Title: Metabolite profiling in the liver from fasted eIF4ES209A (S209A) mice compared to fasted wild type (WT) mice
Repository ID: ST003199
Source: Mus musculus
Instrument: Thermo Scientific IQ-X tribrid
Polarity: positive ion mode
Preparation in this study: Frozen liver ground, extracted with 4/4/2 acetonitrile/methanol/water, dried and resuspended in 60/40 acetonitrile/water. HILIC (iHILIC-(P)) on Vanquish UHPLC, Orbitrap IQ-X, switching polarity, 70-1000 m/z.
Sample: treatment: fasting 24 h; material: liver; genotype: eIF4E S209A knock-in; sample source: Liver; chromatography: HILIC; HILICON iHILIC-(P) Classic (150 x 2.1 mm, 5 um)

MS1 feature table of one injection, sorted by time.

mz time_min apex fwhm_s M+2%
279.094 7.83 7.4e4 22 -
216.087 7.85 1.6e5 7 -
278.081 7.85 8.3e4 6 -
300.120 7.85 6.4e4 9 -
80.050 7.85 5.8e4 20 -
305.135 7.85 3.8e4 6 -
175.072 7.88 5.7e5 7 -
304.162 7.88 6.9e4 7 -
423.173 7.88 6.5e4 6 -
253.023 7.88 5.1e4 18 -
198.209 7.88 4.6e4 16 -
296.117 7.88 4.6e4 6 -
260.115 7.88 4.2e4 7 -
379.132 7.88 3.7e4 6 -
249.108 7.90 4.3e5 9 -
111.055 7.90 3.8e5 18 -
238.092 7.90 3.4e5 12 -
256.093 7.90 1.7e5 7 -
83.060 7.90 1.3e5 18 -
131.082 7.90 1.1e5 7 -
452.188 7.90 1.1e5 7 -
248.113 7.90 8.2e4 15 -
422.226 7.90 7.7e4 7 -
315.159 7.90 7.0e4 6 -
200.651 7.90 4.9e4 28 -
98.096 7.90 4.7e4 10 -
163.116 7.90 4.2e4 10 -
170.093 7.93 6.0e5 16 -
157.074 7.93 3.3e5 9 -
95.060 7.93 3.3e5 16 -
100.076 7.93 2.7e5 7 -
559.159 7.93 2.7e5 7 -
537.223 7.93 2.5e5 7 -
112.087 7.93 1.9e5 19 -
198.124 7.93 1.8e5 16 -
386.167 7.93 1.8e5 10 -
148.097 7.93 1.3e5 7 -
367.166 7.93 1.2e5 6 -
250.051 7.93 8.8e4 7 -
261.109 7.93 8.6e4 7 -
204.135 7.93 8.5e4 6 -
168.077 7.93 8.3e4 7 -
905.339 7.93 7.5e4 10 -
385.130 7.93 6.9e4 10 -
97.040 7.93 6.5e4 83 -
370.053 7.93 6.3e4 7 -
343.210 7.93 5.6e4 6 -
329.175 7.93 5.5e4 6 -
127.050 7.93 4.9e4 12 -
147.067 7.93 4.7e4 6 -
195.088 7.93 4.4e4 10 -
904.909 7.93 4.3e4 18 -
258.145 7.93 3.7e4 6 -
310.058 7.93 3.6e4 7 -
101.060 7.95 5.4e5 7 -
145.061 7.95 2.9e5 6 -
434.225 7.95 2.7e5 7 -
272.172 7.95 2.1e5 7 -
85.028 7.95 2.0e5 7 -
127.039 7.95 1.1e5 6 -
392.150 7.95 1.1e5 7 -
185.627 7.95 8.5e4 19 -
154.045 7.95 8.3e4 7 -
363.138 7.95 7.2e4 6 -
276.156 7.95 5.8e4 6 -
346.161 7.95 5.0e4 6 -
207.049 7.98 1.7e5 7 -
244.166 7.98 1.2e5 10 -
471.105 7.98 1.2e5 9 -
635.675 7.98 1.0e5 10 -
248.032 7.98 8.2e4 49 -
460.195 7.98 7.3e4 7 -
333.167 7.98 6.3e4 6 -
905.483 7.98 6.0e4 18 -
99.044 7.98 4.9e4 7 -
249.054 7.98 4.4e4 7 -
492.127 7.98 4.3e4 7 -
266.106 8.00 5.9e5 9 -
278.124 8.00 2.9e5 7 -
74.024 8.00 1.8e5 9 -
482.145 8.00 1.6e5 7 -
189.087 8.00 1.4e5 7 -
150.076 8.00 1.2e5 9 -
136.590 8.00 9.6e4 12 -
376.209 8.00 9.0e4 9 -
329.150 8.00 7.9e4 7 -
452.134 8.00 5.9e4 9 -
523.148 8.00 5.1e4 7 -
359.194 8.00 4.3e4 6 -
274.069 8.00 3.8e4 7 -
98.060 8.03 4.6e5 9 -
292.103 8.03 2.4e5 10 -
405.146 8.03 1.8e5 7 -
291.119 8.03 1.6e5 12 -
238.045 8.03 1.2e5 7 -
101.035 8.03 1.1e5 7 -
332.146 8.03 1.0e5 12 -
790.100 8.03 9.4e4 10 -
431.120 8.03 6.3e4 6 -
323.182 8.03 5.1e4 13 -
274.104 8.03 5.1e4 12 -
163.073 8.03 5.1e4 7 -
117.074 8.03 5.1e4 7 -
130.061 8.05 2.7e5 9 -
85.346 8.05 1.5e5 9 -
339.109 8.05 1.1e5 7 -
983.179 8.05 1.1e5 6 -
208.064 8.05 1.0e5 9 -
85.348 8.05 9.3e4 9 -
361.184 8.05 5.9e4 10 -
115.123 8.05 5.4e4 33 -
275.053 8.08 2.9e5 9 -
185.071 8.08 1.8e5 10 -
230.187 8.08 1.8e5 12 -
399.130 8.08 1.5e5 7 -
227.114 8.08 1.1e5 10 -
951.189 8.08 1.0e5 7 -
905.196 8.08 1.0e5 10 -
428.180 8.08 6.2e4 7 -
436.139 8.08 5.0e4 9 -
301.127 8.08 4.6e4 6 -
183.419 8.08 4.6e4 10 -
184.732 8.08 4.6e4 10 -
261.127 8.08 4.6e4 12 -
546.099 8.08 3.7e4 9 -
395.162 8.10 2.7e5 9 -
262.051 8.10 2.2e5 12 -
86.096 8.10 1.6e5 19 -
125.000 8.10 1.0e5 10 -
531.137 8.10 9.6e4 10 -
102.091 8.10 8.0e4 12 -
287.110 8.10 8.0e4 7 -
856.387 8.10 5.1e4 11 -
491.158 8.10 5.0e4 9 -
123.061 8.10 4.4e4 34 -
142.086 8.10 3.7e4 16 -
120.102 8.13 2.1e5 12 -
234.097 8.13 1.9e5 12 -
172.072 8.13 8.3e4 16 -
345.106 8.13 6.8e4 8 -
338.075 8.13 6.5e4 8 -
247.093 8.15 5.6e5 9 -
206.056 8.15 4.0e5 19 -
161.129 8.15 3.4e5 8 -
222.029 8.15 1.3e5 8 -
219.098 8.15 1.2e5 9 -
186.053 8.15 8.9e4 11 -
126.066 8.15 6.0e4 58 -
344.135 8.15 5.9e4 9 -
352.161 8.15 4.9e4 19 -
230.066 8.15 4.8e4 6 -
273.109 8.15 3.6e4 21 -
242.064 8.18 3.1e5 6 -
234.077 8.18 2.4e5 8 -
98.984 8.18 1.9e5 6 -
156.066 8.18 1.9e5 9 -
609.063 8.18 9.7e4 8 -
258.038 8.18 8.5e4 6 -
250.051 8.18 8.4e4 6 -
179.055 8.18 3.6e4 9 -
384.116 8.20 5.2e5 11 -
198.038 8.20 3.0e5 6 -
158.045 8.20 3.0e5 8 -
113.071 8.20 2.6e5 8 -
631.003 8.20 2.0e5 8 -
246.097 8.20 1.9e5 11 -
264.108 8.20 1.4e5 18 -
115.087 8.20 1.4e5 11 -
811.747 8.20 1.3e5 11 -
609.313 8.20 1.0e5 12 -
374.145 8.20 9.7e4 9 -
376.146 8.20 9.6e4 14 -
177.100 8.20 8.8e4 8 -
252.073 8.20 8.3e4 9 -
70.065 8.20 6.8e4 9 -
138.066 8.20 6.4e4 12 -
112.039 8.20 6.0e4 8 -
114.055 8.20 5.9e4 16 -
246.156 8.20 5.7e4 9 -
318.101 8.20 5.7e4 13 -
244.082 8.20 5.3e4 9 -
360.151 8.20 5.2e4 21 -
133.097 8.20 4.2e4 8 -
140.034 8.20 4.1e4 6 -
158.093 8.20 3.8e4 9 -
120.066 8.23 3.8e5 13 -
88.112 8.23 2.9e5 35 -
175.108 8.23 8.4e4 9 -
145.061 8.23 8.0e4 9 -
546.203 8.23 4.6e4 19 -
147.070 8.23 4.5e4 32 -
183.053 8.23 3.9e4 8 -
195.003 8.25 5.7e5 7 -
339.177 8.25 4.3e5 10 -
367.017 8.25 1.5e5 6 -
470.048 8.25 9.8e4 10 -
263.088 8.25 6.9e4 9 -
500.236 8.25 5.8e4 10 -
236.017 8.25 4.7e4 6 -
308.064 8.25 4.3e4 16 -
